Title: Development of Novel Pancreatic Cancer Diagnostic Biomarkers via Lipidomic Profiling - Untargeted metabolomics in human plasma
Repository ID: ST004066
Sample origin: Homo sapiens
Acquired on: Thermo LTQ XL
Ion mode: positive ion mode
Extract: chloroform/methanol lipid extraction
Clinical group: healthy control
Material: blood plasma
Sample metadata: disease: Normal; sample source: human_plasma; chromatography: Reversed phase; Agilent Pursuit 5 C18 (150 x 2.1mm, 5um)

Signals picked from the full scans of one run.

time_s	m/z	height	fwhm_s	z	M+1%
279	413.264	7.1e6	6	1	27
280	391.282	2.8e7	4	1	26
280	149.022	2.2e6	4	-	-
280	279.158	1.5e6	3	-	-
281	473.316	2.6e6	3	-	-
282	310.309	4.9e6	4	-	-
282	371.314	4.0e6	4	-	-
282	381.296	2.8e6	4	-	-
282	332.291	2.4e6	3	-	-
282	376.340	1.5e6	3	-	-
282	393.296	1.0e6	2	-	-
282	359.314	9.2e5	2	-	-
284	312.325	3.3e6	4	1	20
285	256.262	5.0e7	4	1	18
285	298.309	4.4e5	3	-	-
286	284.293	8.6e5	4	-	-
288	104.114	4.7e5	20	-	-
288	199.168	4.6e5	9	-	-
289	336.325	1.1e6	4	-	-
290	311.304	3.4e6	4	1	20
293	260.192	5.0e5	21	-	-
294	282.278	5.7e5	10	-	-
294	325.309	8.3e5	5	-	-
295	230.247	6.3e5	16	-	-
296	324.325	3.5e5	2	-	-
297	371.314	5.1e5	2	-	-
297	209.051	4.1e5	14	-	-
297	135.101	6.2e5	22	-	-
298	326.340	4.5e5	5	-	-
299	195.035	4.0e5	21	-	-
299	419.313	6.1e5	11	-	-
299	270.278	1.3e7	10	1	18
301	320.291	1.8e6	4	-	-
301	298.309	1.9e7	5	1	21
303	312.325	1.9e6	3	-	-
303	282.278	1.4e6	3	-	-
305	281.171	4.6e5	20	-	-
309	360.322	5.8e6	6	1	23
309	457.339	2.7e6	7	-	-
309	435.358	2.3e7	5	1	27
309	338.340	1.6e7	6	1	23
309	323.233	2.2e6	5	-	-
309	98.984	1.3e6	5	-	-
309	211.108	7.7e5	2	-	-
314	340.356	5.4e6	4	1	23
314	362.337	2.0e6	3	-	-
315	379.317	7.5e5	2	-	-
315	260.192	4.2e5	52	-	-
315	424.340	1.4e6	16	-	-
315	195.035	4.1e5	60	-	-
316	284.293	5.9e7	5	1	20
318	368.387	6.2e5	4	-	-
320	298.309	2.8e6	4	1	20
321	209.051	6.2e5	51	-	-
321	104.114	4.3e5	63	-	-
321	230.246	4.2e5	13	-	-
321	338.340	4.0e5	2	-	-
321	391.282	4.0e5	28	-	-
321	467.535	3.3e5	14	-	-
324	370.329	2.9e5	6	-	-
325	185.116	2.0e5	5	-	-
328	466.532	8.6e5	23	-	-
329	135.101	6.9e5	63	-	-
329	199.168	2.1e5	8	-	-
329	244.262	3.5e5	21	-	-
329	149.116	2.6e5	11	-	-
329	276.215	2.3e5	5	-	-
331	308.293	1.0e6	4	-	-
331	372.291	4.6e5	11	-	-
331	298.309	1.3e6	5	-	-
335	429.371	2.3e6	4	1	30
335	312.325	8.8e5	5	-	-
336	157.083	2.8e5	47	-	-
337	396.418	1.8e6	6	1	26
337	281.171	4.9e5	51	-	-
337	149.116	2.6e5	41	-	-
338	340.355	7.8e5	4	-	-
339	366.371	5.6e5	4	-	-
339	326.340	5.6e5	4	-	-
340	185.116	1.8e5	8	-	-
343	675.540	1.3e6	5	1	40
347	322.309	2.9e5	4	-	-
349	701.556	1.4e6	6	1	41
349	312.325	6.2e5	6	-	-
351	396.418	7.6e5	5	1	24
354	391.282	1.9e5	10	-	-
354	276.215	1.8e5	15	-	-
354	442.351	6.5e5	5	-	-
356	410.434	2.7e5	5	-	-
356	185.104	1.7e5	4	-	-
356	429.371	1.6e5	2	-	-
359	730.534	2.0e5	4	-	-
359	185.092	1.7e5	17	-	-
360	689.557	5.0e5	5	1	42
361	185.110	1.5e5	7	-	-
364	756.550	2.4e5	5	-	-
368	780.550	5.3e5	6	1	44
371	242.283	1.6e5	18	-	-
372	424.449	7.7e5	5	1	26
373	782.566	3.4e5	6	1	46
375	400.340	2.2e5	10	-	-
375	680.477	2.1e5	5	-	-
375	756.550	1.4e5	4	-	-
376	663.451	9.8e5	5	1	46
376	354.371	1.3e5	3	-	-
377	703.572	2.9e6	5	1	43
382	806.565	5.3e5	7	1	48
385	732.551	1.4e5	5	-	-
385	729.587	1.4e5	4	-	-
385	185.104	8.3e4	6	-	-
389	782.567	9.4e5	6	1	44
393	808.581	7.9e4	5	-	-
393	115.250	7.1e4	5	-	-
396	758.566	1.3e6	8	1	42
401	242.283	5.0e5	10	-	-
403	209.051	2.2e5	13	-	-
403	195.035	1.8e5	11	-	-
403	185.092	1.7e5	10	-	-
404	379.352	1.6e6	7	1	22
404	149.116	1.2e5	12	-	-
404	429.370	1.2e5	3	-	-
413	784.581	1.5e6	5	1	53
413	792.587	4.5e5	4	-	-
414	810.597	4.4e5	4	-	-
415	369.349	2.7e6	3	1	28
415	452.480	9.7e5	8	1	34
416	742.570	1.3e6	5	1	43
417	61.064	3.5e6	9	-	-
417	768.587	1.7e6	4	1	52
417	426.355	1.2e6	8	1	23
417	772.581	2.3e5	2	-	-
418	104.114	2.7e5	89	-	-
419	258.278	1.5e6	15	1	20
419	794.603	2.5e5	3	-	-
419	281.171	2.3e5	5	-	-
422	731.603	2.4e5	5	1	45
423	734.565	1.4e5	4	-	-
424	834.596	1.2e5	4	-	-
428	760.583	8.4e5	8	1	47
435	810.596	4.0e5	7	1	45
437	157.082	1.1e5	4	-	-
438	281.171	1.2e5	8	-	-
443	786.598	7.7e5	8	1	45
453	258.278	1.8e6	9	-	-
453	83.046	2.5e5	45	-	-
453	171.098	1.3e5	3	-	-
460	812.614	2.7e5	10	1	53
465	480.512	1.3e6	7	1	34
467	259.265	2.2e5	5	-	-
468	391.282	1.7e5	9	-	-
468	149.116	1.7e5	60	-	-
469	276.216	1.7e5	6	-	-
472	100.998	1.4e5	5	-	-
473	185.092	5.3e5	14	-	-
473	143.045	3.6e5	13	-	-
473	115.014	1.7e5	7	-	-
476	171.098	1.3e5	6	-	-
477	421.399	1.3e5	5	-	-
478	759.634	2.8e5	7	1	45
483	788.613	3.4e5	9	1	44
488	785.650	1.8e5	10	-	-
491	811.665	4.6e5	10	1	48
495	494.527	1.7e5	4	-	-
496	185.098	2.8e5	9	-	-
498	199.168	1.7e5	22	-	-
500	260.192	3.3e5	53	-	-
500	259.281	1.8e5	6	-	-
502	279.157	1.7e5	7	-	-
502	325.308	1.6e5	5	-	-
503	276.215	2.0e5	26	-	-
503	612.554	1.7e5	3	-	-
504	185.102	2.0e5	4	-	-
506	391.282	2.5e5	46	-	-
510	195.035	3.5e5	96	-	-
510	388.355	2.2e5	8	-	-
510	638.569	1.7e5	4	-	-
516	272.293	4.8e5	40	-	-
518	647.456	6.3e5	9	1	47
519	157.082	3.5e5	53	-	-
521	799.666	2.3e5	6	-	-
523	276.216	1.8e5	3	-	-
526	508.543	1.6e6	10	1	34
526	369.349	5.5e5	40	-	-
529	872.767	2.1e5	12	-	-
530	276.216	2.1e5	13	-	-
531	466.496	3.8e5	8	-	-
542	787.666	2.9e5	11	1	49
547	813.682	4.7e5	13	1	50
550	185.092	6.9e5	31	-	-
550	115.014	2.4e5	24	-	-
551	100.998	1.8e5	10	-	-
551	157.061	2.1e5	5	-	-
554	369.350	1.7e5	3	-	-
561	463.446	7.4e5	11	1	29
562	272.293	1.8e5	22	-	-
564	199.168	1.5e5	4	-	-
565	104.114	2.0e5	34	-	-
566	149.116	1.8e5	6	-	-
568	185.095	3.1e5	5	-	-
569	391.282	2.5e5	43	-	-
576	276.215	2.0e5	16	-	-
579	157.061	2.0e5	13	-	-
579	100.998	1.8e5	7	-	-
580	171.098	1.9e5	43	-	-
584	115.014	2.8e5	24	-	-
585	801.682	1.7e5	3	-	-
598	115.014	2.5e5	4	-	-
599	284.330	2.2e5	5	-	-
600	270.314	2.9e6	23	-	-
603	271.317	5.9e5	22	-	-
604	536.574	7.0e5	12	1	41
616	286.309	7.8e6	25	1	18
616	494.531	5.0e5	8	-	-
620	494.563	5.8e5	33	1	36
629	815.697	3.1e5	7	-	-
629	104.114	1.9e5	6	-	-
650	157.082	5.8e5	152	-	-
656	391.282	2.0e5	7	-	-
658	158.963	2.5e5	13	-	-
658	298.345	2.2e5	5	-	-
658	416.386	3.9e5	15	-	-
666	158.963	2.1e5	20	-	-
687	369.350	3.0e5	19	-	-
708	157.061	2.8e5	26	-	-
708	100.998	2.5e5	28	-	-
713	226.950	3.2e5	96	-	-
717	258.278	1.0e6	89	-	-
719	158.963	2.6e5	48	-	-
720	544.540	2.8e5	7	-	-
722	522.558	5.2e5	12	-	-
725	260.192	2.3e5	35	-	-
729	195.035	2.8e5	64	-	-
733	369.349	1.9e5	3	-	-
738	209.051	8.3e5	412	-	-
748	369.349	2.2e5	9	-	-
754	282.174	1.8e5	12	-	-
760	367.334	4.1e5	15	-	-
765	260.192	1.8e5	8	-	-
777	282.174	2.2e5	24	-	-
790	195.035	2.0e5	4	-	-
796	690.615	2.6e5	14	-	-
797	695.570	2.9e5	30	-	-
806	282.174	2.3e5	20	-	-
820	157.081	7.0e5	130	-	-
821	195.035	2.1e5	4	-	-
824	282.174	2.3e5	27	-	-
839	195.035	2.2e5	13	-	-
851	410.470	3.5e5	26	-	-
854	533.524	8.4e5	15	1	33
860	550.590	4.4e5	13	-	-
860	572.571	3.1e5	11	-	-
868	195.035	2.2e5	29	-	-
871	353.264	2.3e5	19	-	-
883	100.998	3.4e5	309	-	-
883	282.174	2.7e5	30	-	-
888	260.192	1.9e5	4	-	-
891	671.571	4.2e5	75	-	-
891	666.615	3.2e5	63	-	-
897	260.192	2.0e5	6	-	-
914	369.350	6.4e5	48	-	-
917	195.035	1.9e5	24	-	-
929	195.035	2.0e5	3	-	-
937	260.192	1.9e5	4	-	-
945	282.174	2.5e5	87	-	-
948	226.950	6.7e5	60	-	-
948	90.976	3.6e5	245	-	-
950	171.098	3.4e5	405	-	-
954	353.264	1.9e5	5	-	-
955	260.192	2.2e5	6	-	-
968	260.192	2.1e5	5	-	-
970	143.045	8.4e5	347	-	-
973	185.092	1.2e6	346	-	-
973	157.061	3.7e5	313	-	-
976	115.014	3.8e5	361	-	-
989	309.202	1.9e5	6	-	-
1000	309.202	1.8e5	5	-	-
1002	260.192	2.1e5	45	-	-
1007	309.202	1.8e5	2	-	-
1013	881.753	1.9e5	4	-	-
1018	522.595	2.6e5	31	-	-
1021	260.192	2.0e5	4	-	-
1037	195.035	5.9e5	18	-	-
1044	438.501	4.1e5	34	-	-
1054	226.950	4.2e6	15	-	-
1054	158.963	3.4e6	15	-	-
1054	281.171	1.9e6	425	-	-
1055	83.046	5.0e6	15	-	-
1055	90.976	3.1e6	15	-	-
1055	157.083	1.2e6	30	-	-
1055	294.937	9.1e5	15	-	-
1055	362.924	7.7e5	14	-	-
1062	220.933	4.6e5	4	-	-
1067	206.077	1.3e6	6	-	-
1067	177.038	1.7e6	3	-	-
1068	145.016	1.5e7	7	-	-
1068	191.022	2.9e6	7	-	-
1068	274.974	1.4e6	6	-	-
1068	205.074	1.8e7	6	-	-
1068	189.096	1.0e7	6	1	11
1068	129.039	2.1e6	6	-	-
1068	161.065	1.8e6	6	-	-
1068	163.027	8.6e5	4	-	-
1073	221.046	4.3e5	4	-	-
1075	152.946	4.0e5	13	-	-
1086	185.116	3.4e5	8	-	-
1089	121.121	3.5e7	67	-	-
1120	103.111	1.8e7	66	-	-
1124	121.125	4.4e5	3	-	-
1131	121.121	3.6e7	29	-	-
1145	121.121	3.9e7	8	-	-
1153	191.022	3.4e5	39	-	-
1156	121.121	3.6e7	11	-	-
1165	177.006	2.9e5	3	-	-
